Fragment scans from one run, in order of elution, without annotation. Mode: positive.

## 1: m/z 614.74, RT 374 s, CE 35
dominant, > 70 %: 568.97. major, 30–70 %: 500.72 524.31 587.51. minor, 10–30 %: 350.46 373.18 534.83 596.18 600.09.

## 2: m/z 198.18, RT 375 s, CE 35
dominant, > 70 %: 82.94 96.86. major, 30–70 %: 68.89 80.91 92.92 94.91 99.95 106.97 110.93 113.91 120.98. minor, 10–30 %: 71.87 78.93 85.86 124.99 128.02 156.20 180.07.

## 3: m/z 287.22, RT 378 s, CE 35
dominant, > 70 %: 269.25. minor, 10–30 %: 148.99 158.95 162.97 188.88 190.17 199.01 217.23 224.81 231.19 241.15 243.85 245.46 246.08 259.15. trace, ≤ 10 %: 108.95 185.18 227.17.

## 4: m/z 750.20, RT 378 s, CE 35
dominant, > 70 %: 709.12. major, 30–70 %: 688.31 703.00 703.97 704.81. minor, 10–30 %: 686.90 697.66 733.71. trace, ≤ 10 %: 722.60.

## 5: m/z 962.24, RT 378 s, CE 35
dominant, > 70 %: 934.76 943.65. minor, 10–30 %: 944.58 948.91.

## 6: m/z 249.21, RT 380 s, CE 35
dominant, > 70 %: 172.94. major, 30–70 %: 114.92. trace, ≤ 10 %: 100.85 116.84 174.88 203.00 207.91 230.98.

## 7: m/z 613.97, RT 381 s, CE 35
dominant, > 70 %: 288.10 568.22 578.12. major, 30–70 %: 523.40 572.63 613.63. minor, 10–30 %: 265.20 485.07 590.51 595.54.

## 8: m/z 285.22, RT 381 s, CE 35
dominant, > 70 %: 243.11. major, 30–70 %: 123.04 147.01 155.04 197.07 225.11 243.96 267.09. minor, 10–30 %: 168.91 183.03 189.09 211.21 213.15 222.96 257.18. trace, ≤ 10 %: 172.85 239.06 241.06.

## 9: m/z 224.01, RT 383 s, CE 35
dominant, > 70 %: 182.84. minor, 10–30 %: 200.69 205.80 207.15 207.95. trace, ≤ 10 %: 136.05 180.06.

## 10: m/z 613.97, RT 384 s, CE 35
dominant, > 70 %: 524.00. major, 30–70 %: 485.92 542.13 586.30. minor, 10–30 %: 281.39.

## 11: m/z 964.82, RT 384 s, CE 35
dominant, > 70 %: 895.83 927.84. major, 30–70 %: 652.17 861.57 904.61 964.64. minor, 10–30 %: 923.76.

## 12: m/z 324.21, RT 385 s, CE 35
dominant, > 70 %: 269.14. major, 30–70 %: 268.12. trace, ≤ 10 %: 212.96 307.12.

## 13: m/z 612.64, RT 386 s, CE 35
dominant, > 70 %: 298.27 579.35. major, 30–70 %: 281.00 354.98 356.64 358.46 480.90 530.12 566.81 593.11 612.60. minor, 10–30 %: 357.40 551.47 585.92 594.68.

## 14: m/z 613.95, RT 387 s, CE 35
dominant, > 70 %: 532.76 590.75. major, 30–70 %: 410.99 526.99 529.81 549.84 567.31 568.07 572.64 584.88. minor, 10–30 %: 376.21 455.15 559.01.

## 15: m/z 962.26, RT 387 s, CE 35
dominant, > 70 %: 880.75 926.09.

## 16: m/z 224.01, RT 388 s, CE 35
dominant, > 70 %: 182.95. major, 30–70 %: 207.97. minor, 10–30 %: 205.94 207.00. trace, ≤ 10 %: 152.99 178.10 182.29 196.01 200.72 203.90 210.02.

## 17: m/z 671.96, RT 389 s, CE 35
dominant, > 70 %: 341.04 455.50 654.93. major, 30–70 %: 426.98 427.98 612.91 625.61 643.33 644.93 660.21 663.73.

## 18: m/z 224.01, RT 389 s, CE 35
dominant, > 70 %: 182.93. minor, 10–30 %: 207.03 208.04. trace, ≤ 10 %: 94.98 164.23 177.90 200.90 205.95.

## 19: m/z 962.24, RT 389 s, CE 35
dominant, > 70 %: 926.54 957.14. major, 30–70 %: 899.45.

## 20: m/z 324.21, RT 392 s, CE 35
dominant, > 70 %: 268.10. trace, ≤ 10 %: 212.10.

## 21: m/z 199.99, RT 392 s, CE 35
dominant, > 70 %: 158.89.

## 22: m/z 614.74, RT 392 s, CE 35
dominant, > 70 %: 541.71 614.74. major, 30–70 %: 309.81 474.10 525.45 569.18 570.43 596.43. minor, 10–30 %: 600.28 604.53.

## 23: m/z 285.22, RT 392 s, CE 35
dominant, > 70 %: 243.14. major, 30–70 %: 122.94 147.01 154.97 197.12 225.15 243.99 267.09. minor, 10–30 %: 169.00 183.04 189.10 211.10 213.17 222.93. trace, ≤ 10 %: 201.17 217.24 239.10 261.60.

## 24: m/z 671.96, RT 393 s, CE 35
dominant, > 70 %: 577.78 595.42 631.72 641.82. major, 30–70 %: 585.35 600.69 654.67. minor, 10–30 %: 426.22 501.66 628.64 630.70 645.59 671.91.

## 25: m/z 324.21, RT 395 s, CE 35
dominant, > 70 %: 268.13. trace, ≤ 10 %: 211.99.

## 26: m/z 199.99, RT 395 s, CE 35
dominant, > 70 %: 158.83.

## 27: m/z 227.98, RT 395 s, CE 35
dominant, > 70 %: 186.88.

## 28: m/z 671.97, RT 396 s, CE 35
dominant, > 70 %: 625.54 662.86. major, 30–70 %: 611.83 644.63 653.88 667.43. minor, 10–30 %: 628.40 631.52 654.65 669.93.

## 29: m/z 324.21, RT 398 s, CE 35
dominant, > 70 %: 268.14. trace, ≤ 10 %: 212.01.

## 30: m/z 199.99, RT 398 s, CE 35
dominant, > 70 %: 158.81. trace, ≤ 10 %: 181.98.

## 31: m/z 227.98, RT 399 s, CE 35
dominant, > 70 %: 186.83. trace, ≤ 10 %: 210.02.

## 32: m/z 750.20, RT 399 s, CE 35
dominant, > 70 %: 678.70 695.86 750.54. major, 30–70 %: 686.69 688.75. minor, 10–30 %: 721.98.

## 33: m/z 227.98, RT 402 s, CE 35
dominant, > 70 %: 186.82.

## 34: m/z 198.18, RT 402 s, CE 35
dominant, > 70 %: 82.85 96.93. major, 30–70 %: 68.95 80.96 92.91 94.95 106.89 110.87 121.08 128.08. minor, 10–30 %: 66.85 78.96 85.94 99.90 114.02 125.03 156.54 180.04.

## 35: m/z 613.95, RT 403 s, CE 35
dominant, > 70 %: 553.50 613.87. major, 30–70 %: 549.11 567.80 592.62 594.69 595.42. minor, 10–30 %: 281.88 283.15 355.14 374.96 412.11 556.29 596.88.

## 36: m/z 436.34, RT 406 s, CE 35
dominant, > 70 %: 391.04. trace, ≤ 10 %: 149.01 395.20.

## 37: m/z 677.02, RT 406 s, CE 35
dominant, > 70 %: 658.76. major, 30–70 %: 629.20. minor, 10–30 %: 605.73.

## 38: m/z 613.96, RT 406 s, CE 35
dominant, > 70 %: 567.80. major, 30–70 %: 359.57 534.87 595.85. minor, 10–30 %: 268.91 356.15 604.72 614.23.

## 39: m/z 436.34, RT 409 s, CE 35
dominant, > 70 %: 390.96. trace, ≤ 10 %: 279.00.

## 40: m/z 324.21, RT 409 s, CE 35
dominant, > 70 %: 269.14. major, 30–70 %: 268.11. trace, ≤ 10 %: 213.09.

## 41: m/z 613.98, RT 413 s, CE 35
dominant, > 70 %: 550.17. major, 30–70 %: 376.11 551.09. minor, 10–30 %: 251.14 429.22 523.77 532.53 568.02 572.44 585.74 596.94. trace, ≤ 10 %: 552.74.

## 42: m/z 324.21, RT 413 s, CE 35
dominant, > 70 %: 269.18. major, 30–70 %: 268.14.

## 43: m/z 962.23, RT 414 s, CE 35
dominant, > 70 %: 679.26.

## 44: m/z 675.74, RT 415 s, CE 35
dominant, > 70 %: 587.99. major, 30–70 %: 547.83 647.01 650.78 657.41 666.82. minor, 10–30 %: 619.38 633.56 661.44 675.92.

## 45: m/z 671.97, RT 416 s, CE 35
dominant, > 70 %: 642.39. major, 30–70 %: 623.77 662.62. minor, 10–30 %: 627.52 632.05 652.93 653.70 670.27. trace, ≤ 10 %: 536.02 614.77 625.25.

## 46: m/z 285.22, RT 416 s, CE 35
dominant, > 70 %: 243.13. major, 30–70 %: 122.94 146.88 154.96 197.12 225.17 244.00 267.07. minor, 10–30 %: 169.13 183.04 188.99 211.17 213.11 223.00. trace, ≤ 10 %: 172.88 186.95 239.13 267.93.

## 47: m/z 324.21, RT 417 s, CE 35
dominant, > 70 %: 269.17. major, 30–70 %: 268.15. trace, ≤ 10 %: 306.89.

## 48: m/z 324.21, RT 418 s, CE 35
dominant, > 70 %: 268.13.

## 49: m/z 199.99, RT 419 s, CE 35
dominant, > 70 %: 158.81.

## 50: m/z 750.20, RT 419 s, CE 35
dominant, > 70 %: 696.63 722.05. major, 30–70 %: 714.65. minor, 10–30 %: 669.65.

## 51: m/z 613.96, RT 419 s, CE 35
dominant, > 70 %: 518.93 559.74 570.81 578.80 604.95. major, 30–70 %: 251.97 378.11 456.77 590.19. minor, 10–30 %: 560.80.

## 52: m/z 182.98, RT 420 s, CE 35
dominant, > 70 %: 141.79.

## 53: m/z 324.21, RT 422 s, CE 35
dominant, > 70 %: 268.08. trace, ≤ 10 %: 212.01.

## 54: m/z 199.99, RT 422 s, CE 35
dominant, > 70 %: 158.85. trace, ≤ 10 %: 182.03.

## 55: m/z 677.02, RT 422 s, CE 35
dominant, > 70 %: 579.60 590.10 615.69. major, 30–70 %: 584.56 635.85. minor, 10–30 %: 632.72.

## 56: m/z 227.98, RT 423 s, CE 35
dominant, > 70 %: 186.89. trace, ≤ 10 %: 210.07.

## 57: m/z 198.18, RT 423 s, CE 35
dominant, > 70 %: 82.85 96.84. major, 30–70 %: 68.81 80.92 92.84 94.84 106.92 110.93 120.97 179.98. minor, 10–30 %: 66.85 71.87 78.90 85.97 99.90 113.95 125.05 156.19.

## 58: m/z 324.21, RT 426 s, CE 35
dominant, > 70 %: 268.12.

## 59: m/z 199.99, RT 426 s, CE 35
dominant, > 70 %: 158.80. trace, ≤ 10 %: 181.93.

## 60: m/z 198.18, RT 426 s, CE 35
dominant, > 70 %: 82.88 96.93. major, 30–70 %: 68.85 80.86 92.85 94.87 106.99 120.91. minor, 10–30 %: 70.89 71.87 78.89 85.80 99.95 110.93 113.95 124.92 127.99 180.07.

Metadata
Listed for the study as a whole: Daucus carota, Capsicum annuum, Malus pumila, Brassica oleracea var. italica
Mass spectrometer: LTQ-FT (Thermo Fisher Scientific)
Run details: isolate: KDRI2022_SE62_KP003; tissue: root; organism: Daucus carota
Data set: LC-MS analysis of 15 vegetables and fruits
